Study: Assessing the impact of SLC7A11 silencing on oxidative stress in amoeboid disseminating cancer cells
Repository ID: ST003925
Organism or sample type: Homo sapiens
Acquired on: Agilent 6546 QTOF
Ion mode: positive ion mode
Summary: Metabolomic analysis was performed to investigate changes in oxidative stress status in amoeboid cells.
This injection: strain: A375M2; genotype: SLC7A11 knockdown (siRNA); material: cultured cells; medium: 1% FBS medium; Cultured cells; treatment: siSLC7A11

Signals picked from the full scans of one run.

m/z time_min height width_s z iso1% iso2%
397.303 8.44 6.9e3 4 - - -
321.150 8.44 6.4e3 9 - - -
298.095 8.45 2.7e4 6 1 18 -
198.939 8.45 2.4e4 20 - - -
218.938 8.45 1.4e4 21 - - -
119.034 8.45 9.4e3 6 - - -
102.090 8.45 8.8e3 8 - - -
235.117 8.45 8.6e3 8 - - -
158.968 8.45 8.3e3 21 - - -
848.764 8.45 5.7e3 6 - - -
109.942 8.47 1.0e4 16 - - -
118.927 8.47 7.9e3 20 - - -
100.963 8.47 5.8e3 16 - - -
180.929 8.49 2.1e4 19 1 20 19
140.949 8.49 1.4e4 20 - - -
258.880 8.49 9.1e3 15 - - -
200.928 8.49 7.5e3 20 - - -
234.158 8.49 7.4e3 11 - - -
118.946 8.49 6.1e3 18 - - -
727.807 8.49 5.8e3 5 - - -
117.930 8.50 1.0e4 18 - - -
295.091 8.50 7.7e3 7 - - -
414.838 8.50 7.3e3 19 - - -
727.659 8.50 6.7e3 4 - - -
214.926 8.52 1.7e4 9 - - -
993.899 8.52 1.3e4 6 - - -
993.291 8.52 1.2e4 5 1 41 -
302.890 8.52 9.7e3 18 - - -
239.965 8.52 9.3e3 21 - - -
834.242 8.52 7.9e3 4 3 80 -
491.178 8.52 7.2e3 8 1 33 -
282.891 8.52 6.2e3 19 - - -
410.816 8.52 5.9e3 19 - - -
715.491 8.52 5.4e3 6 - - -
710.219 8.54 2.7e4 6 - - -
709.788 8.54 2.4e4 6 - - -
993.699 8.54 1.8e4 6 - - -
993.497 8.54 1.7e4 6 - - -
710.361 8.54 1.7e4 6 - - -
709.645 8.54 1.3e4 6 1 58 -
827.750 8.54 1.3e4 6 1 64 -
710.503 8.54 1.2e4 6 - - -
993.303 8.54 1.2e4 6 1 39 -
397.216 8.54 9.8e3 7 - - -
306.189 8.54 9.1e3 7 - - -
362.757 8.54 9.0e3 8 2 64 -
857.410 8.54 8.8e3 8 - - -
621.315 8.54 8.6e3 6 - - -
857.244 8.54 8.2e3 6 3 113 -
994.097 8.54 7.6e3 7 - - -
834.413 8.54 7.1e3 6 3 93 -
857.746 8.54 6.7e3 7 - - -
828.912 8.54 6.0e3 5 - - -
275.108 8.55 1.2e4 6 - - -
136.930 8.55 8.2e3 20 - - -
278.905 8.55 6.1e3 19 - - -
831.749 8.55 5.4e3 6 - - -
144.101 8.57 2.0e4 11 1 17 -
566.842 8.59 1.1e4 19 - - -
209.091 8.59 1.0e4 18 - - -
604.789 8.59 8.5e3 19 - - -
255.095 8.59 6.9e3 20 - - -
155.080 8.60 1.8e4 4 - - -
249.156 8.60 1.7e4 6 - - -
298.868 8.60 1.6e4 17 - - -
102.942 8.60 8.6e3 17 - - -
218.909 8.60 5.7e3 18 - - -
126.936 8.62 7.8e3 18 - - -
396.884 8.62 6.6e3 17 - - -
827.917 8.62 5.9e3 5 - - -
230.889 8.62 5.9e3 20 - - -
246.933 8.64 1.1e4 21 - - -
295.126 8.64 6.2e3 4 - - -
617.820 8.65 2.3e4 5 2 71 -
618.197 8.65 2.0e4 5 - - -
829.914 8.65 1.8e4 5 3 78 -
992.707 8.65 1.7e4 6 - - -
992.501 8.65 1.4e4 5 - - -
1023.700 8.65 1.3e4 5 - - -
859.074 8.65 1.2e4 5 3 147 -
736.637 8.65 1.2e4 4 - - -
852.583 8.65 1.1e4 5 3 240 -
1027.690 8.65 1.0e4 6 - - -
736.781 8.65 1.0e4 4 - - -
711.356 8.65 9.7e3 5 - - -
711.644 8.65 9.4e3 5 - - -
727.794 8.65 8.5e3 5 - - -
856.915 8.65 8.0e3 5 - - -
731.075 8.65 7.5e3 4 - - -
848.926 8.65 7.4e3 6 - - -
1027.703 8.65 7.1e3 5 - - -
853.584 8.65 7.1e3 4 - - -
727.936 8.65 6.8e3 8 - - -
709.362 8.65 6.1e3 6 - - -
1001.496 8.65 6.0e3 10 - - -
1062.889 8.65 5.4e3 5 - - -
852.750 8.67 2.0e4 5 3 151 -
1023.499 8.67 1.8e4 6 - - -
1234.882 8.67 1.7e4 6 2 91 -
987.705 8.67 1.7e4 6 - - -
859.243 8.67 1.7e4 4 2 56 -
1023.099 8.67 1.7e4 5 1 29 -
1023.297 8.67 1.5e4 6 - - -
829.747 8.67 1.4e4 5 3 120 -
1234.630 8.67 1.3e4 5 2 141 -
992.302 8.67 1.3e4 5 - - -
992.904 8.67 1.2e4 4 - - -
882.579 8.67 1.2e4 4 - - -
859.575 8.67 1.2e4 4 - - -
711.500 8.67 1.1e4 5 - - -
618.448 8.67 1.1e4 4 - - -
1031.092 8.67 1.1e4 6 - - -
995.696 8.67 1.1e4 5 - - -
1030.891 8.67 1.0e4 6 - - -
1023.901 8.67 9.9e3 5 - - -
1027.891 8.67 8.6e3 6 - - -
1030.688 8.67 8.6e3 5 - - -
888.571 8.67 8.3e3 4 - - -
731.215 8.67 8.0e3 5 - - -
882.410 8.67 8.0e3 5 - - -
995.895 8.67 7.7e3 5 1 77 -
1031.486 8.67 7.7e3 5 - - -
993.098 8.67 7.5e3 8 - - -
1028.096 8.67 7.2e3 6 - - -
1027.495 8.67 7.1e3 5 - - -
856.746 8.67 7.0e3 5 3 104 -
1234.378 8.67 7.0e3 4 - - -
261.143 8.67 7.0e3 8 - - -
1240.371 8.67 6.9e3 5 - - -
995.492 8.67 6.8e3 5 - - -
996.098 8.67 6.3e3 6 - - -
1066.081 8.67 6.0e3 6 - - -
1022.899 8.67 5.7e3 6 - - -
1031.294 8.69 7.1e3 6 - - -
1058.694 8.69 6.1e3 4 - - -
1058.493 8.69 5.7e3 5 - - -
455.942 8.70 8.7e3 15 - - -
122.044 8.74 1.7e4 11 - - -
461.958 8.74 1.5e4 9 - - -
597.037 8.74 9.7e3 9 - - -
264.897 8.74 7.9e3 10 - - -
138.022 8.74 7.8e3 11 - - -
125.994 8.74 7.1e3 10 - - -
764.953 8.74 6.3e3 9 - - -
805.824 8.74 5.8e3 9 - - -
276.020 8.75 2.2e4 9 2 32 -
337.135 8.75 1.7e4 8 1 22 -
613.014 8.75 1.5e4 9 - - -
166.016 8.75 1.4e4 11 - - -
310.019 8.75 1.1e4 9 - - -
258.004 8.75 1.0e4 9 - - -
399.988 8.75 9.1e3 9 - - -
246.025 8.75 8.9e3 12 - - -
571.911 8.75 7.3e3 10 - - -
154.070 8.75 6.6e3 10 - - -
409.942 8.75 6.1e3 11 - - -
529.063 8.77 1.9e4 9 1 26 -
591.915 8.77 1.7e4 11 - - -
383.128 8.77 1.4e4 10 - - -
551.044 8.77 1.3e4 9 1 18 -
418.878 8.77 1.3e4 14 - - -
124.060 8.77 1.0e4 10 - - -
613.897 8.77 9.6e3 10 - - -
761.862 8.77 6.5e3 10 - - -
394.851 8.77 6.5e3 67 - - -
607.880 8.77 6.4e3 12 - - -
382.977 8.77 5.7e3 8 - - -
140.070 8.79 2.5e4 10 - - -
377.994 8.79 2.4e4 11 1 24 23
242.916 8.79 2.4e4 11 - - -
196.035 8.79 2.3e4 11 - - -
547.953 8.79 2.2e4 10 1 16 -
164.001 8.79 2.0e4 10 - - -
569.932 8.79 1.8e4 12 1 23 -
396.894 8.79 1.5e4 13 - - -
358.003 8.79 1.5e4 11 - - -
585.899 8.79 1.3e4 13 1 19 -
120.011 8.79 1.2e4 9 - - -
515.074 8.79 1.1e4 7 1 20 -
152.037 8.79 1.1e4 10 - - -
127.065 8.79 1.1e4 11 - - -
212.075 8.79 1.0e4 9 - - -
169.065 8.79 8.9e3 9 2 34 -
726.994 8.79 8.4e3 9 1 30 45
387.962 8.79 8.1e3 10 - - -
122.027 8.79 7.1e3 9 - - -
375.982 8.79 7.0e3 11 - - -
614.026 8.79 6.3e3 8 - - -
783.840 8.79 6.2e3 11 - - -
353.100 8.79 6.1e3 9 - - -
136.006 8.79 6.1e3 9 - - -
152.055 8.80 2.4e4 11 1 18 16
742.972 8.80 1.9e4 10 1 25 -
150.039 8.80 1.5e4 10 - - -
164.088 8.80 1.5e4 12 - - -
338.002 8.80 1.3e4 10 1 24 -
384.137 8.80 1.2e4 7 - - -
198.060 8.80 1.2e4 10 - - -
541.211 8.80 9.0e3 5 1 43 -
374.914 8.80 8.8e3 20 - - -
614.021 8.80 5.9e3 8 - - -
1013.511 8.80 5.8e3 8 - - -
249.059 8.82 2.2e4 8 1 18 -
100.027 8.82 1.0e4 11 - - -
1012.910 8.82 8.2e3 9 1 56 -
111.010 8.82 6.2e3 11 - - -
576.078 8.84 9.4e3 7 1 35 -
598.058 8.84 8.8e3 6 1 27 -
771.097 8.84 8.6e3 7 1 28 -
1013.522 8.84 8.6e3 7 - - -
1013.316 8.84 8.5e3 8 - - -
562.089 8.84 7.0e3 6 - - -
844.928 8.84 6.9e3 7 - - -
557.187 8.84 6.3e3 6 - - -
114.033 8.84 5.7e3 11 - - -
117.069 8.85 1.9e4 6 - - -
160.075 8.85 1.5e4 7 - - -
252.864 8.85 1.2e4 19 - - -
844.430 8.85 1.1e4 11 3 80 -
116.049 8.85 9.3e3 7 - - -
141.056 8.85 7.5e3 8 - - -
1012.919 8.85 7.2e3 9 1 63 -
243.045 8.85 6.9e3 11 - - -
131.071 8.85 6.4e3 7 - - -
440.986 8.85 6.2e3 9 - - -
1013.722 8.85 5.9e3 6 - - -
844.775 8.85 5.7e3 9 - - -
103.053 8.85 5.7e3 7 - - -
456.952 8.85 5.6e3 8 - - -
205.472 8.85 5.4e3 13 - - -
844.263 8.87 1.3e4 10 3 114 -
419.005 8.87 9.8e3 6 - - -
1013.116 8.87 9.4e3 10 - - -
724.087 8.87 8.1e3 6 - - -
227.077 8.87 8.0e3 7 - - -
723.943 8.87 7.4e3 10 - - -
723.797 8.87 7.0e3 10 - - -
385.315 8.87 6.1e3 4 - - -
724.226 8.89 7.7e3 7 - - -
406.170 8.90 1.9e4 6 1 30 -
305.078 8.90 7.5e3 6 - - -
428.826 8.92 2.5e4 21 1 5 -
218.938 8.92 1.3e4 22 - - -
261.142 8.92 1.0e4 8 - - -
132.101 8.92 6.0e3 7 - - -
319.134 8.94 9.7e3 7 - - -
136.061 8.94 8.4e3 21 - - -
213.122 8.94 8.3e3 5 - - -
357.071 8.94 8.3e3 6 - - -
216.121 8.94 6.9e3 7 - - -
183.112 8.97 7.8e3 4 - - -
198.140 8.99 2.0e4 5 - - -
265.113 8.99 1.8e4 5 - - -
457.042 8.99 1.3e4 6 1 19 -
287.096 8.99 1.3e4 6 - - -
169.132 8.99 1.0e4 6 - - -
143.080 8.99 9.5e3 7 - - -
155.117 8.99 9.4e3 6 - - -
215.138 8.99 9.1e3 7 - - -
479.022 8.99 7.5e3 6 - - -
281.079 8.99 5.8e3 5 - - -
298.868 9.00 1.7e4 21 - - -
140.949 9.00 1.2e4 21 - - -
109.942 9.00 7.7e3 21 - - -
230.889 9.00 7.2e3 20 - - -
100.038 9.00 7.0e3 6 - - -
128.070 9.02 1.6e4 7 - - -
231.118 9.02 1.3e4 6 - - -
158.968 9.02 8.3e3 22 - - -
100.075 9.02 7.5e3 10 - - -
282.891 9.02 6.6e3 20 1 30 -
180.929 9.04 1.9e4 20 - - -
246.933 9.04 1.3e4 21 - - -
117.930 9.04 1.2e4 18 - - -
376.892 9.04 9.4e3 24 - - -
302.890 9.04 8.9e3 20 - - -
158.095 9.04 8.4e3 7 - - -
100.963 9.04 6.1e3 19 - - -
200.899 9.04 5.4e3 18 - - -
174.877 9.04 5.4e3 43 - - -
566.842 9.05 1.1e4 20 - - -
409.202 9.05 6.0e3 8 - - -
441.785 9.07 1.4e4 7 2 43 -
626.769 9.07 7.5e3 21 - - -
882.562 9.07 6.2e3 16 1 63 29
304.885 9.09 8.3e3 20 - - -
200.928 9.09 7.0e3 21 - - -
327.199 9.09 5.9e3 6 - - -
374.903 9.10 1.3e4 24 1 22 -
239.966 9.10 1.0e4 21 1 29 22
450.808 9.10 1.0e4 19 - - -
136.930 9.10 8.2e3 20 - - -
118.946 9.10 6.5e3 19 - - -
218.909 9.10 5.9e3 20 - - -
100.111 9.10 5.6e3 9 - - -
223.140 9.12 9.2e3 10 - - -
249.167 9.12 6.5e3 9 - - -
599.386 9.14 1.6e4 7 1 35 10
196.916 9.14 1.3e4 8 - - -
227.174 9.14 1.1e4 8 1 16 -
126.935 9.14 1.0e4 20 - - -
218.888 9.14 9.6e3 30 - - -
588.822 9.14 9.0e3 70 - - -
578.362 9.14 6.9e3 5 1 47 -
198.939 9.15 2.2e4 21 - - -
102.942 9.15 7.4e3 20 - - -
278.905 9.17 7.0e3 19 - - -
124.075 9.19 9.8e3 5 - - -
212.038 9.20 6.8e3 5 - - -
163.070 9.20 6.1e3 6 - - -
363.161 9.22 1.2e4 8 1 21 -
143.996 9.22 9.0e3 17 - - -
193.094 9.24 9.7e3 6 - - -
364.980 9.24 6.4e3 14 - - -
339.084 9.24 5.9e3 16 - - -
332.075 9.25 1.2e4 13 - - -
287.083 9.25 1.0e4 13 1 30 25
497.115 9.25 6.9e3 13 - - -
299.995 9.25 5.7e3 14 - - -
719.982 9.25 5.5e3 13 - - -
682.035 9.27 2.1e4 13 - - -
351.090 9.27 1.6e4 5 - - -
123.044 9.27 1.3e4 8 - - -
610.805 9.27 1.1e4 51 - - -
120.080 9.27 1.0e4 6 - - -
456.825 9.27 1.0e4 44 - - -
165.053 9.27 1.0e4 6 - - -
488.131 9.27 8.2e3 6 - - -
124.042 9.27 6.4e3 15 - - -
521.036 9.27 5.7e3 6 - - -
224.905 9.27 5.4e3 35 - - -
347.064 9.27 5.3e3 12 - - -
490.096 9.29 2.3e4 13 1 37 25
221.122 9.29 2.2e4 14 - - -
202.923 9.29 1.9e4 29 - - -
139.025 9.29 1.6e4 15 - - -
238.093 9.29 1.4e4 13 - - -
681.168 9.29 1.1e4 6 1 37 -
167.059 9.29 9.1e3 13 - - -
846.207 9.29 8.9e3 6 1 39 -
107.048 9.29 8.7e3 7 - - -
661.151 9.29 7.9e3 13 1 48 28
342.998 9.29 7.9e3 14 - - -
150.075 9.29 6.6e3 13 - - -
686.071 9.29 5.6e3 5 - - -
242.915 9.30 2.6e4 15 - - -
127.065 9.30 2.1e4 15 - - -
407.955 9.30 2.0e4 13 1 12 -
182.020 9.30 1.9e4 15 - - -
434.843 9.30 1.7e4 50 - - -
418.877 9.30 1.7e4 15 - - -
440.859 9.30 1.2e4 16 - - -
343.996 9.30 1.2e4 14 - - -
220.944 9.30 9.5e3 17 - - -
524.004 9.30 8.5e3 13 - - -
502.034 9.30 8.1e3 11 1 34 -
398.873 9.30 7.4e3 67 - - -
333.071 9.30 7.0e3 14 - - -
266.104 9.30 6.8e3 12 - - -
253.540 9.30 6.7e3 11 - - -
593.862 9.30 6.4e3 18 - - -
594.838 9.30 6.3e3 19 - - -
720.946 9.30 6.2e3 14 1 39 65
791.806 9.30 5.6e3 15 - - -
100.027 9.32 1.6e4 15 - - -
124.060 9.32 1.0e4 17 - - -
668.047 9.32 1.0e4 10 1 24 -
365.980 9.32 8.1e3 14 - - -
654.768 9.32 6.0e3 14 - - -
524.017 9.32 5.7e3 12 - - -
525.006 9.32 5.6e3 12 - - -
101.011 9.32 5.5e3 15 - - -
329.062 9.34 2.5e4 11 - - -
848.185 9.34 2.1e4 6 1 41 -
555.917 9.34 2.1e4 14 1 14 16
544.993 9.34 2.0e4 15 - - -
452.149 9.34 1.9e4 12 1 35 27
331.085 9.34 1.8e4 13 1 20 -
396.895 9.34 1.8e4 15 - - -
566.976 9.34 1.4e4 14 - - -
736.921 9.34 1.2e4 13 1 24 -
369.041 9.34 9.1e3 9 - - -
409.180 9.34 8.8e3 6 - - -
758.902 9.34 8.6e3 13 - - -
531.008 9.34 8.5e3 11 - - -
775.843 9.34 7.2e3 13 - - -
189.041 9.34 6.8e3 13 - - -
142.015 9.34 6.6e3 15 - - -
341.041 9.34 6.6e3 10 - - -
328.066 9.34 6.1e3 11 - - -
192.032 9.34 6.0e3 11 - - -
797.823 9.34 5.9e3 11 - - -
747.845 9.34 5.9e3 15 - - -
699.119 9.34 5.7e3 6 - - -
363.990 9.35 2.2e4 10 1 13 -
265.102 9.35 2.2e4 13 - - -
714.941 9.35 1.8e4 13 1 20 -
599.881 9.35 1.5e4 13 - - -
533.937 9.35 1.3e4 14 - - -
571.883 9.35 1.2e4 15 - - -
